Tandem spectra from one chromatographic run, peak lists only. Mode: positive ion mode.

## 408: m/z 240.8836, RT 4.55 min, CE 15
203.975 100, 216.106 97, 157.871 94, 177.148 94, 121.066 85, 185.911 65, 172.957 62, 163.045 56, 153.920 47, 172.940 47, 149.909 44, 163.912 44, 190.874 44, 111.868 41, 201.059 41.

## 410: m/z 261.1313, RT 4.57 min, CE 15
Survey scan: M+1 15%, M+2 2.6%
261.131 100, 157.902 40, 133.912 35, 121.075 31, 150.916 31, 231.206 30, 200.926 28, 200.913 26, 256.906 26, 204.835 19, 113.908 19, 154.151 18, 179.046 17, 172.884 16, 245.896 15, 228.916 15, 238.237 13, 149.910 13.

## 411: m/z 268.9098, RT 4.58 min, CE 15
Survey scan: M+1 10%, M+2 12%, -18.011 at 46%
156.891 100, 198.840 62, 128.915 61, 209.875 59, 227.890 59, 264.945 59, 206.898 52, 177.093 51, 187.855 49, 124.882 44, 211.887 41, 236.880 41, 135.005 39, 248.958 39, 158.099 39, 166.927 38, 198.934 36, 161.934 33.

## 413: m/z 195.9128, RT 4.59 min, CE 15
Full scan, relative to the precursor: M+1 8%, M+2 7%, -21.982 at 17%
120.954 100, 113.967 72, 140.913 51, 136.970 49, 138.966 49, 156.081 41, 149.027 38, 156.890 36, 150.914 32, 161.913 30, 136.890 28, 156.973 25, 136.899 22, 138.888 22.

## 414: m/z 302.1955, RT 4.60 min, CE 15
102.093 100, 123.117 54, 211.888 21, 144.867 19, 206.822 12, 147.139 10, 216.931 9, 302.192 9, 184.172 9, 237.893 9, 186.831 9, 294.835 8, 120.952 8, 148.921 8, 170.915 8, 128.105 8, 194.880 8, 209.870 8.

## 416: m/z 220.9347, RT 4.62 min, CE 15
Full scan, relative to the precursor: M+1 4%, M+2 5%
111.895 100, 132.905 70, 151.926 66, 167.915 56, 120.948 54, 133.917 44, 169.933 44, 133.908 40, 191.001 40, 157.866 40, 120.953 38, 147.914 38, 150.915 38, 135.055 36, 194.872 36, 110.847 30, 115.054 30.

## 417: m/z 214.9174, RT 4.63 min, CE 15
185.084 100, 160.209 88, 140.921 79, 171.036 71, 203.068 62, 140.907 56, 141.154 56, 182.943 56, 148.935 53, 133.912 47, 136.932 47, 168.920 47, 200.144 47, 112.896 44, 139.034 44, 139.915 44, 118.922 41.

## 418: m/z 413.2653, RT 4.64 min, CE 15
413.267 100, 306.846 88, 411.469 70, 200.889 67, 164.935 63, 261.794 60, 293.828 57, 325.843 42, 342.864 42, 352.762 42, 234.926 40, 252.873 40, 256.105 40, 298.942 40, 307.850 40, 308.073 40, 278.829 39, 348.824 39.

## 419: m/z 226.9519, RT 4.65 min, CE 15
149.907 100, 132.905 73, 150.907 31, 168.926 20, 211.189 16, 133.904 14, 105.071 12, 146.918 10, 151.913 9, 145.103 8, 149.997 7, 151.903 7, 156.892 7, 118.107 7, 116.980 6, 167.916 6, 169.915 6, 136.898 5.

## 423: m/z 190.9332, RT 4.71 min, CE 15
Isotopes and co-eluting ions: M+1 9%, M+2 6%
132.902 100, 150.915 86, 135.046 64, 148.007 45, 107.049 35, 151.909 29, 134.895 20, 152.905 20, 135.042 19, 169.921 19, 133.901 18, 134.945 16, 173.080 16.

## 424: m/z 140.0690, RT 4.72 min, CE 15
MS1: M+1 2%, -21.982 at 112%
125.309 100, 102.956 94.

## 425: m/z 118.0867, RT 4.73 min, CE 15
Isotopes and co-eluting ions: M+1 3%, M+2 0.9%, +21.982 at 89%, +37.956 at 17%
118.088 100.

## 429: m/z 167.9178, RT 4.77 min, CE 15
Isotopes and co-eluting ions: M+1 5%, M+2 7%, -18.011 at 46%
112.957 100, 107.974 44, 116.930 38, 122.958 20.

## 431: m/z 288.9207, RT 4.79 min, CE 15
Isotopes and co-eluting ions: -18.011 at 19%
192.867 100, 212.869 78, 209.876 60, 132.903 53, 203.918 45, 184.889 44, 172.862 42, 208.876 41, 189.868 38, 159.927 37, 273.172 37, 252.884 35, 201.889 33, 235.052 33, 224.974 31, 196.874 29, 165.888 27, 183.890 27.

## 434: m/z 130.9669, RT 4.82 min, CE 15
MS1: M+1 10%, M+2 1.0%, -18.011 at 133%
118.056 100, 113.965 53, 126.146 39.

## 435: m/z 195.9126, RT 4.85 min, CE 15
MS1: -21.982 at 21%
154.983 100, 122.948 89, 136.933 59, 140.952 48, 138.962 47, 120.955 43, 136.895 43, 138.968 39, 123.084 38, 120.951 31, 154.987 18.

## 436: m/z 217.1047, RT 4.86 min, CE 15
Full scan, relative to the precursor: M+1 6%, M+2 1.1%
197.930 100, 202.078 87, 134.892 62, 127.908 62, 165.207 60, 141.011 53, 183.035 47, 148.910 44, 150.984 33, 201.042 33, 114.028 31, 120.157 31, 145.067 31, 194.907 31, 209.915 31.

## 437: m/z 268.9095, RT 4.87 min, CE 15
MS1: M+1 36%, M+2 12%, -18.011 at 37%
187.855 100, 206.899 88, 127.888 86, 212.108 83, 207.927 81, 232.112 71, 202.075 67, 168.870 64, 136.060 62, 164.923 57, 149.073 52, 166.937 52, 167.089 52, 169.982 50, 181.925 50, 195.870 50, 190.948 48, 198.931 48.

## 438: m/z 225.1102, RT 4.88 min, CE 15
149.908 100, 167.919 72, 132.902 70, 168.924 53, 150.909 40, 156.892 37, 165.923 34, 168.915 29, 169.912 21, 151.902 20, 164.950 20, 140.893 18, 154.989 18, 127.056 16, 148.015 15, 196.102 15, 152.915 15, 190.932 14.

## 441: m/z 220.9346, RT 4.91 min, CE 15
133.909 100, 132.905 70, 109.064 66, 128.909 65, 119.019 54, 195.250 44, 118.919 40, 134.994 38, 185.906 35, 142.928 34, 120.956 31, 161.020 31, 137.041 29, 183.035 28, 127.056 25, 148.922 25, 192.952 24, 202.838 24.

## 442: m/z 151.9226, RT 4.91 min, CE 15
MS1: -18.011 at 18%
113.968 100, 110.036 51.

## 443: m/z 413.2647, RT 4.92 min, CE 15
164.928 100, 223.061 100, 248.833 85, 300.952 85, 413.267 85, 265.808 80, 266.842 76, 355.808 71, 249.839 67, 276.094 62, 290.003 60, 285.864 56, 297.100 55, 284.857 53, 408.043 51, 135.900 49, 186.909 49, 257.026 49.

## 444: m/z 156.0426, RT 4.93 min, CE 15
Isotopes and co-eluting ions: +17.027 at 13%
129.074 100.

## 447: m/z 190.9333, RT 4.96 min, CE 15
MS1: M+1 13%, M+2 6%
150.913 100, 135.045 57, 112.969 28, 165.067 27, 143.080 25, 134.892 25, 104.961 20, 135.947 20, 140.958 20.

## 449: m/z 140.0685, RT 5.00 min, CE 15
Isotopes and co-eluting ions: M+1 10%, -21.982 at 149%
102.508 100, 123.053 82, 100.957 44, 102.013 41.

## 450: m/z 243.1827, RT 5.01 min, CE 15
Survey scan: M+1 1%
166.925 100, 201.058 94, 180.918 94, 138.130 83, 132.905 78, 185.036 69, 126.928 61, 167.872 58, 140.913 52, 154.913 50, 180.935 50, 186.857 44, 203.075 42, 216.084 42, 227.883 39.

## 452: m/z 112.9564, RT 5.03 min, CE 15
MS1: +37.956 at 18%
111.366 100.

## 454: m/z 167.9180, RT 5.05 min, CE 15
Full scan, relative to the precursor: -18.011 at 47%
112.954 100, 115.054 84, 144.825 58, 108.055 49.

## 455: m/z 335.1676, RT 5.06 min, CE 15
335.169 100, 171.862 91, 187.834 49, 224.918 41, 119.036 33, 252.835 30, 278.184 30, 140.961 26, 249.831 25, 128.874 23, 208.157 23, 138.914 22, 220.174 20, 198.072 19, 260.823 19, 277.007 19, 217.860 18, 234.832 18.

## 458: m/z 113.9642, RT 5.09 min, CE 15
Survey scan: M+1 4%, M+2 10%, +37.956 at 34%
108.460 100, 109.247 53, 103.103 39.

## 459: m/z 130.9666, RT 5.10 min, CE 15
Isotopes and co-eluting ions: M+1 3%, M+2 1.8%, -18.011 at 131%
113.558 100, 103.362 74, 118.592 65.

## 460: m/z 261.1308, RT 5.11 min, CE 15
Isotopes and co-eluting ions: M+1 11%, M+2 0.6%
261.131 100, 129.906 16, 169.088 14, 133.913 12, 192.950 12, 113.909 11, 218.894 11, 177.900 9, 198.091 7, 157.897 7, 120.953 7, 165.037 6, 183.823 6, 220.850 6, 201.888 6, 130.908 5, 151.927 5, 132.912 5.

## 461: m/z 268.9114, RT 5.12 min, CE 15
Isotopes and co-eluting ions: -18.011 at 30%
210.882 100, 224.906 98, 155.860 90, 228.889 90, 168.927 88, 138.969 81, 134.099 79, 182.935 74, 140.874 62, 132.903 60, 150.832 57, 188.910 57, 243.069 57, 186.010 55, 207.224 55, 172.988 54, 139.867 52, 258.798 52.

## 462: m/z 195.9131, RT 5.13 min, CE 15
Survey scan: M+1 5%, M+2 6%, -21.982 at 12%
120.954 100, 124.919 30, 167.917 26, 137.973 22, 156.887 19, 156.977 19, 180.061 19, 132.904 18, 136.051 18, 156.070 18, 156.961 17, 128.064 16, 136.898 12.

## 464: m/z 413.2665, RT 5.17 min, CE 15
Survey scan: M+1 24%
298.151 100, 285.829 94, 353.214 88, 249.835 78, 270.210 78, 413.269 78, 352.799 68, 212.849 66, 250.796 66, 164.920 64, 202.893 64, 248.830 62, 353.809 62, 175.035 60, 194.834 60, 208.915 60, 242.064 60, 252.061 58.

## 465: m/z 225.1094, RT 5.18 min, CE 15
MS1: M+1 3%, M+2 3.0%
149.907 100, 150.917 57, 132.906 31, 133.904 18, 190.933 16, 199.097 16, 167.919 15, 188.937 15, 141.955 13, 147.914 12, 187.096 12, 175.918 11, 150.906 9, 157.894 9, 134.095 8, 200.121 8, 178.968 8, 209.970 7.

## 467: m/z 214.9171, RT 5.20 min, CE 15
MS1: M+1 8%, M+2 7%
190.065 100, 132.904 69, 155.066 62, 112.923 57, 148.937 57, 134.070 50, 155.857 47, 156.903 45, 143.861 43, 171.092 40, 113.872 33.

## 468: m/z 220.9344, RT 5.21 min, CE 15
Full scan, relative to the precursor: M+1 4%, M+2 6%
133.914 100, 133.909 94, 186.881 81, 145.062 74, 135.908 71, 149.905 64, 129.905 62, 123.055 57, 145.100 48, 149.929 38, 168.919 36.

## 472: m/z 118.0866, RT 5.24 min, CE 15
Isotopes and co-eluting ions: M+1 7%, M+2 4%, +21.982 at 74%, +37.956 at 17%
118.084 100, 118.090 31, 112.899 30.

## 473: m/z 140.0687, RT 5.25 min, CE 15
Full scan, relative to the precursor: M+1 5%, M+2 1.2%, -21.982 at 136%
100.954 100, 106.733 83.

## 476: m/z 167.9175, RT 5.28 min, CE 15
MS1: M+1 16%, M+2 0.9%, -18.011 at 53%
112.955 100, 124.015 71, 101.064 46, 165.124 41.

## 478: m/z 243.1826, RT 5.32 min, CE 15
167.918 100, 201.971 100, 154.066 91, 185.882 64, 190.870 61, 166.931 59, 102.093 52, 141.921 52, 178.919 52, 217.833 43, 121.100 42, 205.931 39, 123.119 38, 189.156 36, 132.919 34, 224.090 34, 185.913 32, 199.019 32.

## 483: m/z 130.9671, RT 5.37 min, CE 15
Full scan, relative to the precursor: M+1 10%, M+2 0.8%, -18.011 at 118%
108.586 100, 130.964 74.

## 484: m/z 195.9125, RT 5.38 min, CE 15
120.954 100, 138.966 86, 138.096 53, 121.154 50, 148.913 44, 135.047 33, 156.973 28, 120.941 28, 127.902 25, 114.945 23, 140.009 23, 135.898 22, 156.959 22.

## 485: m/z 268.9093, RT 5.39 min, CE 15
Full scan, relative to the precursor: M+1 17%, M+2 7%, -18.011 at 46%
190.873 100, 174.899 90, 212.871 90, 140.962 83, 120.055 75, 136.992 73, 173.906 65, 205.889 65, 142.051 62, 183.118 62, 134.175 60, 194.873 60, 230.897 60, 189.869 58, 206.903 55, 205.864 52, 229.134 50, 212.139 50.

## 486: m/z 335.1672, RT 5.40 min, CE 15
335.170 100, 171.860 50, 138.917 42, 252.911 39, 162.913 35, 177.873 28, 168.193 27, 107.086 26, 276.904 25, 314.288 25, 290.896 23, 196.145 22, 162.864 21, 231.070 21, 279.860 21, 225.893 20, 112.926 19, 200.884 19.

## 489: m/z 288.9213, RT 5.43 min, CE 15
157.897 100, 273.957 69, 111.893 65, 212.871 59, 184.866 57, 128.871 54, 167.917 49, 152.143 46, 233.016 43, 254.089 43, 279.158 43, 112.902 35, 211.935 34, 259.836 32, 112.891 30, 206.901 28, 132.906 27, 232.874 27.

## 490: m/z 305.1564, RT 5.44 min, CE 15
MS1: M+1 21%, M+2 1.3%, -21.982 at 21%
305.157 100, 210.874 38, 305.152 36, 207.874 30, 209.871 20, 207.882 19, 193.953 15, 249.896 15, 164.066 14, 221.998 14, 231.047 14, 211.878 14, 250.149 14, 144.928 13, 172.888 13, 239.877 13, 204.831 13, 245.864 13.

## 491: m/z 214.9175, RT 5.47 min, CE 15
193.075 100, 159.068 92, 115.042 87, 185.084 76, 150.917 74, 201.045 74, 181.098 68, 181.913 58, 151.926 55, 112.919 52, 160.914 50, 129.880 39, 201.066 39, 167.021 37.

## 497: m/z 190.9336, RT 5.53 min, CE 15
135.038 100, 132.903 100, 134.895 91, 149.922 62, 158.952 58, 181.815 53, 165.071 51, 135.044 48, 107.051 45, 150.058 45, 158.930 36, 151.908 33.

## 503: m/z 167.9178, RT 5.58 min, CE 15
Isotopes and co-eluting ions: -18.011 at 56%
112.954 100, 131.106 29, 116.930 28, 109.077 26, 130.966 23, 136.906 18.

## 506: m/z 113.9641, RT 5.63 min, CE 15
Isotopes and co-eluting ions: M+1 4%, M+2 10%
108.808 100.

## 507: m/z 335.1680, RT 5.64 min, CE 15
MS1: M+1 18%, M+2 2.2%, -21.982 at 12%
335.172 100, 171.858 91, 217.865 75, 224.909 69, 289.855 57, 171.926 55, 266.820 55, 180.901 49, 207.877 49, 261.855 46, 129.100 43, 187.806 40, 259.756 40, 265.086 38, 250.814 37, 294.828 37, 205.864 35, 142.071 34.

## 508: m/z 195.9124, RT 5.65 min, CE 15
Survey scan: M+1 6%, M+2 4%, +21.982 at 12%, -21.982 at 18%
120.954 100, 138.966 32, 153.913 24, 156.964 18, 184.991 17, 109.056 13, 108.958 11, 122.951 10, 154.064 9, 121.951 8, 143.075 8, 138.954 7, 179.998 7.

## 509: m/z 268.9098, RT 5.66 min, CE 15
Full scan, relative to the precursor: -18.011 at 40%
171.858 100, 156.891 96, 175.118 96, 193.056 83, 212.836 79, 132.899 72, 256.322 66, 151.939 60, 180.924 59, 111.904 59, 196.918 57, 185.882 54, 162.912 53, 210.880 53, 232.868 53, 180.917 51, 185.888 44, 138.873 42.

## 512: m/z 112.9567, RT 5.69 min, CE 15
105.058 100, 101.502 88, 107.622 79, 103.297 58.

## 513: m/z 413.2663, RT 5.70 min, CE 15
264.110 100, 295.809 100, 249.839 95, 204.834 95, 236.878 93, 308.811 91, 120.081 86, 277.830 86, 311.079 86, 261.015 84, 268.020 84, 281.819 84, 351.868 77, 280.096 74, 278.858 70, 388.365 67, 388.221 65, 413.263 65.

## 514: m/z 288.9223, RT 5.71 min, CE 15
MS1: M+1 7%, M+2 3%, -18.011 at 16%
235.897 100, 284.052 80, 230.833 77, 212.875 72, 259.170 56, 156.912 50, 194.058 45, 233.088 44, 107.072 42, 211.872 39, 193.874 36, 180.921 36, 105.947 34, 127.864 33, 220.884 33, 250.844 33, 204.833 30, 142.894 28.

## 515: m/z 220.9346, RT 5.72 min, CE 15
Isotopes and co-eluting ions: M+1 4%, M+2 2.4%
164.992 100, 124.918 72, 133.911 72, 129.072 61, 140.957 50, 138.963 48, 168.064 46, 190.997 44, 133.853 41, 149.907 39, 113.894 35, 150.067 35, 188.875 30, 204.831 30, 134.849 28.

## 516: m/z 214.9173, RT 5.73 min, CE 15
118.921 100, 156.890 58, 116.932 52, 140.919 52, 144.086 52, 113.091 47, 155.859 44, 201.076 37, 141.009 29, 161.070 26, 138.962 24, 130.957 23, 158.891 23, 145.062 20, 165.995 20, 199.091 20, 128.932 19.

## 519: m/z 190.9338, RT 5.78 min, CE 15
107.050 100, 135.047 86, 108.057 39, 133.904 37, 105.067 30, 175.110 25, 133.171 22, 174.932 19, 186.935 18, 153.907 17, 150.916 16, 116.931 14, 180.024 14.

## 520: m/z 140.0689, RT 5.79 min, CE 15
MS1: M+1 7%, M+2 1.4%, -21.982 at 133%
140.072 100.

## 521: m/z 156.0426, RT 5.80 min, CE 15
113.966 100, 143.073 89.

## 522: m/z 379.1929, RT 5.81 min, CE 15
317.854 100, 280.794 96, 253.897 94, 334.972 90, 228.848 71, 232.838 69, 268.857 69, 198.124 67, 214.863 67, 362.995 65, 229.788 63, 276.800 55, 314.836 55, 337.850 55, 159.894 53, 229.810 53, 271.849 51, 120.080 49.

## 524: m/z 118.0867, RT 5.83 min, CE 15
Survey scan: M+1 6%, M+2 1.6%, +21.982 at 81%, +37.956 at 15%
118.085 100, 104.693 40, 111.421 32, 102.093 21, 115.677 14.

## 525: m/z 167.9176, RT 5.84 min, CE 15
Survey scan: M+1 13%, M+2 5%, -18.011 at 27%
154.124 100, 110.961 62, 122.096 59.

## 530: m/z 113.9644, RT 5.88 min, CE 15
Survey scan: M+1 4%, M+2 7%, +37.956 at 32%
106.048 100.

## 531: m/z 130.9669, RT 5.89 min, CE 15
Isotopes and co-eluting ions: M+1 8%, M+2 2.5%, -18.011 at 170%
120.164 100, 130.965 40.

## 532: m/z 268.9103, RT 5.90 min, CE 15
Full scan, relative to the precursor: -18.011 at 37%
132.904 100, 158.094 76, 167.873 71, 198.956 69, 167.923 66, 161.114 51, 183.062 49, 134.011 47, 245.730 44, 153.882 42, 107.875 41, 217.946 41, 190.894 39, 227.060 39, 221.078 34, 153.068 32, 188.876 32, 191.871 32.

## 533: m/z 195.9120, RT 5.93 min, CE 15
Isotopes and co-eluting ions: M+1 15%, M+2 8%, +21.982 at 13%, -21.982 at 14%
120.955 100, 107.052 28, 176.905 17, 129.003 14, 140.079 13, 121.958 13, 158.905 10, 140.961 9.

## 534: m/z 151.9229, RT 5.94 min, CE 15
127.055 100, 113.962 75, 116.934 75, 131.974 75.

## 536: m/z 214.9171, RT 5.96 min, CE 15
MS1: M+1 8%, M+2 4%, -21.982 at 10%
133.915 100, 154.964 47, 122.948 46, 209.037 43, 146.877 34, 172.090 34, 192.914 32, 161.103 28, 183.985 28, 158.928 25, 159.974 24.

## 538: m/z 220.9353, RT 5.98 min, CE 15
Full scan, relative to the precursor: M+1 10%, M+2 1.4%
133.912 100, 151.923 65, 176.929 52, 120.074 41, 169.938 41, 201.048 34, 205.999 30, 132.902 27, 148.111 25, 111.892 24, 134.892 24, 133.047 23, 135.927 23, 133.906 22, 133.922 21, 142.069 21, 160.073 21, 173.081 20.

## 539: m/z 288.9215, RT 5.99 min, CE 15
185.775 100, 210.874 80, 149.909 76, 145.882 74, 237.164 67, 260.104 67, 212.866 65, 142.874 63, 144.931 61, 188.043 61, 208.982 59, 252.020 54, 211.860 52, 145.877 50, 140.918 48, 151.124 48, 193.032 48, 248.052 48.

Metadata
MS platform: Waters SYNAPT G2-S
